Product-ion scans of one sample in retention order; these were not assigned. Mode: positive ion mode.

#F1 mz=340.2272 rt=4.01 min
73.032/417 | 80.058/102 | 87.048/91 | 89.064/999 | 90.068/51 |
102.072/160 | 124.087/97 | 133.093/560 | 177.120/156 | 209.090/71

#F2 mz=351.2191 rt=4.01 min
73.032/105 | 87.048/75 | 89.064/999 | 90.066/44 | 102.073/51 |
121.073/59 | 123.051/121 | 131.077/61 | 133.092/812 | 134.098/43 |
144.082/78 | 149.046/46 | 159.098/43 | 175.065/42 | 177.122/334 |
193.076/44 | 221.147/49 | 287.158/46 | 303.156/45 | 331.190/52 |
349.193/46

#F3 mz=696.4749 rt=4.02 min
87.048/65 | 89.064/511 | 131.076/84 | 133.093/999 | 134.097/78 |
175.105/95 | 177.121/461 | 178.125/41 | 221.149/103 | 265.180/51 |
309.205/44 | 679.447/224 | 680.448/77 | 696.474/153

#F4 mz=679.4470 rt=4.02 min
87.048/67 | 89.064/592 | 131.077/52 | 133.093/999 | 134.096/59 |
175.105/61 | 177.121/350 | 221.150/63

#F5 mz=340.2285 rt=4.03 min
73.032/311 | 80.058/166 | 87.048/82 | 89.064/999 | 95.091/46 |
102.073/85 | 121.070/46 | 124.089/105 | 133.093/512 | 136.084/61 |
164.079/47 | 165.081/67 | 177.122/108 | 183.072/66 | 209.091/133

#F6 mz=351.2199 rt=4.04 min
87.048/96 | 89.065/999 | 97.069/87 | 102.073/55 | 121.072/54 |
123.051/210 | 123.090/79 | 131.080/57 | 133.093/515 | 134.097/142 |
149.068/57 | 171.124/76 | 173.088/52 | 177.120/201 | 179.118/73 |
181.104/63 | 193.073/89 | 195.129/88 | 223.161/58 | 251.193/158 |
252.198/77 | 269.174/52 | 269.203/181 | 270.210/80 | 287.217/220 |
293.155/160 | 303.154/51 | 305.231/87

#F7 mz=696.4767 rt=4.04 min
87.049/88 | 89.064/553 | 103.044/61 | 131.076/82 | 133.093/999 |
175.109/57 | 177.122/359 | 178.125/43 | 221.150/98 | 265.178/44 |
679.448/176 | 680.448/55 | 696.477/116

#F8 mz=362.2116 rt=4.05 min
73.032/336 | 80.059/119 | 87.049/122 | 89.064/999 | 102.073/140 |
124.088/140 | 133.093/651 | 134.096/42 | 177.122/180 | 275.155/59 |
362.211/105

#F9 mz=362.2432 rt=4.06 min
73.032/431 | 80.059/126 | 87.049/97 | 89.065/999 | 90.068/54 |
102.073/174 | 124.088/95 | 133.093/469 | 177.122/101

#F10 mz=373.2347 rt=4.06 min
73.032/54 | 87.049/87 | 89.065/999 | 90.068/41 | 109.107/40 |
124.087/42 | 133.093/712 | 134.096/75 | 135.124/49 | 144.085/84 |
177.122/397 | 221.152/77 | 331.190/47

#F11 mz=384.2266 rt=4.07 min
89.064/106 | 111.047/27 | 129.059/15 | 133.094/129 | 144.086/16 |
145.024/26 | 161.074/17 | 175.066/17 | 177.122/42 | 189.053/55 |
207.066/40 | 218.115/15 | 221.149/22 | 233.082/54 | 234.084/20 |
245.084/16 | 251.096/46 | 277.111/46 | 278.116/15 | 321.144/18 |
331.192/15 | 337.690/18 | 359.702/45 | 375.223/19 | 381.217/41 |
381.720/133 | 382.221/60 | 384.227/999

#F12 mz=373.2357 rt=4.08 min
73.033/110 | 80.059/44 | 87.049/47 | 89.065/999 | 102.074/70 |
111.049/45 | 131.077/77 | 133.094/899 | 134.098/53 | 135.125/51 |
144.085/81 | 177.122/354 | 221.152/86 | 261.145/47 | 287.164/48

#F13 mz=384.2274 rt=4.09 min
73.032/290 | 80.059/133 | 87.049/93 | 89.065/999 | 102.073/174 |
124.088/159 | 133.093/624 | 134.097/59 | 177.123/204 | 384.226/226

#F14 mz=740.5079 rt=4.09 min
87.050/112 | 89.065/650 | 90.067/75 | 103.045/50 | 131.081/77 |
133.093/999 | 134.096/62 | 175.107/111 | 177.122/398 | 197.091/49 |
221.152/94 | 265.178/88 | 309.209/54 | 353.238/44 | 415.214/48 |
501.243/67 | 723.483/264 | 724.484/72 | 740.507/235

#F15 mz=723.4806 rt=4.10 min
87.048/165 | 89.065/474 | 123.052/75 | 123.088/64 | 131.079/104 |
133.094/999 | 134.097/141 | 175.106/96 | 177.122/341 | 180.114/71 |
181.056/57 | 187.124/61 | 193.099/95 | 209.089/61 | 221.155/97 |
329.180/144 | 341.187/61 | 357.170/61 | 371.123/79 | 381.227/85 |
395.221/68 | 399.219/88 | 403.215/70 | 404.215/63 | 414.206/58 |
423.231/60 | 431.212/79 | 721.420/78

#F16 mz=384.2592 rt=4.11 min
73.033/398 | 80.059/116 | 87.049/108 | 89.065/999 | 90.068/41 |
102.074/189 | 124.088/113 | 133.094/533 | 177.122/138

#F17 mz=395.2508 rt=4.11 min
73.034/43 | 87.049/74 | 89.065/999 | 90.069/51 | 102.073/72 |
124.088/51 | 133.094/931 | 134.099/57 | 144.084/139 | 177.123/492 |
193.078/42 | 199.105/44 | 221.152/86 | 261.146/42 | 331.192/50 |
391.218/52

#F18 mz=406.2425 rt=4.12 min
89.065/102 | 111.048/10 | 131.078/14 | 133.093/103 | 144.085/15 |
145.024/20 | 161.073/18 | 174.082/10 | 177.122/48 | 189.056/28 |
193.076/12 | 196.095/17 | 207.068/20 | 218.113/22 | 233.084/54 |
240.127/13 | 251.097/27 | 252.100/10 | 277.116/23 | 321.143/11 |
347.191/11 | 365.173/11 | 381.222/18 | 381.720/21 | 403.235/56 |
403.734/126 | 404.235/28 | 406.242/999

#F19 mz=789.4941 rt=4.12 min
133.094/6 | 789.494/999

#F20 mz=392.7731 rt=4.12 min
73.033/119 | 80.060/100 | 87.049/127 | 89.065/999 | 102.073/129 |
123.088/43 | 124.087/121 | 133.094/822 | 134.099/77 | 144.085/105 |
177.124/339 | 221.152/46 | 375.217/49 | 391.222/55

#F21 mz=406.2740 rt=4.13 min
73.033/315 | 80.059/154 | 87.049/107 | 89.065/999 | 90.069/57 |
102.074/203 | 124.088/153 | 133.094/685 | 134.097/45 | 146.102/41 |
177.123/182

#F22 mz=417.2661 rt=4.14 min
73.033/64 | 87.049/82 | 89.065/999 | 90.068/50 | 102.074/57 |
124.087/62 | 131.078/61 | 133.094/884 | 134.098/44 | 144.085/125 |
166.100/43 | 177.123/473 | 221.152/93

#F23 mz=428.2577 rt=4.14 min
89.065/73 | 133.094/76 | 144.086/17 | 145.026/7 | 161.075/9 |
166.100/8 | 174.083/10 | 177.123/49 | 189.056/12 | 193.078/7 |
196.098/17 | 207.067/15 | 218.111/15 | 221.152/13 | 233.084/32 |
240.126/13 | 251.095/25 | 262.142/9 | 277.113/28 | 321.144/11 |
365.173/9 | 403.235/17 | 403.738/11 | 425.248/89 | 425.751/113 |
426.253/27 | 426.752/9 | 428.257/999

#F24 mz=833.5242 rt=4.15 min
133.094/8 | 833.524/999

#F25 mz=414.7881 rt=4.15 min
73.032/98 | 80.059/82 | 87.049/89 | 89.065/999 | 102.074/82 |
131.078/49 | 133.094/894 | 134.097/48 | 144.085/69 | 177.123/357 |
221.152/61 | 375.224/47 | 391.218/42 | 413.235/45

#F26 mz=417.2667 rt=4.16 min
73.033/89 | 87.049/71 | 89.065/999 | 90.069/40 | 102.073/60 |
124.088/45 | 131.078/53 | 133.094/742 | 134.097/50 | 144.086/89 |
177.123/359 | 221.151/54 | 331.194/42 | 391.221/42

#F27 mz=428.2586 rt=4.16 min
73.033/123 | 80.060/104 | 87.049/88 | 89.065/712 | 102.074/193 |
111.079/34 | 124.088/160 | 133.094/700 | 134.098/44 | 146.103/37 |
155.108/35 | 177.123/229 | 178.127/29 | 233.084/33 | 251.097/28 |
425.249/115 | 425.750/120 | 426.250/39 | 428.258/999

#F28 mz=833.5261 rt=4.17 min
89.065/6 | 133.094/10 | 833.525/999

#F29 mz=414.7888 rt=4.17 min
73.033/99 | 80.060/49 | 87.050/105 | 89.065/999 | 102.073/136 |
103.046/72 | 123.049/64 | 123.088/47 | 124.088/112 | 131.079/70 |
133.094/884 | 134.096/49 | 139.084/54 | 166.098/53 | 177.124/423 |
181.094/56 | 193.109/44 | 209.092/123 | 217.117/70 | 221.151/64 |
223.109/47 | 249.176/42 | 255.134/58 | 261.151/43 | 294.180/45 |
305.175/68 | 375.225/46 | 413.233/67

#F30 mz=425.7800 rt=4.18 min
73.033/237 | 80.059/167 | 87.049/124 | 89.065/999 | 90.069/42 |
102.074/237 | 111.079/45 | 124.088/121 | 133.094/726 | 146.104/49 |
177.123/200

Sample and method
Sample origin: Homo sapiens
MS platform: maXis
Study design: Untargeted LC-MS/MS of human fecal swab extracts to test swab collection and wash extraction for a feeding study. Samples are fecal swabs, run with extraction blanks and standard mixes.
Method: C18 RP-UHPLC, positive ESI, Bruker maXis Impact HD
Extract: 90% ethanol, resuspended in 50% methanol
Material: feces (swab extract)
Data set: feeding study
Keywords: human, fecal, swab wash test
MassIVE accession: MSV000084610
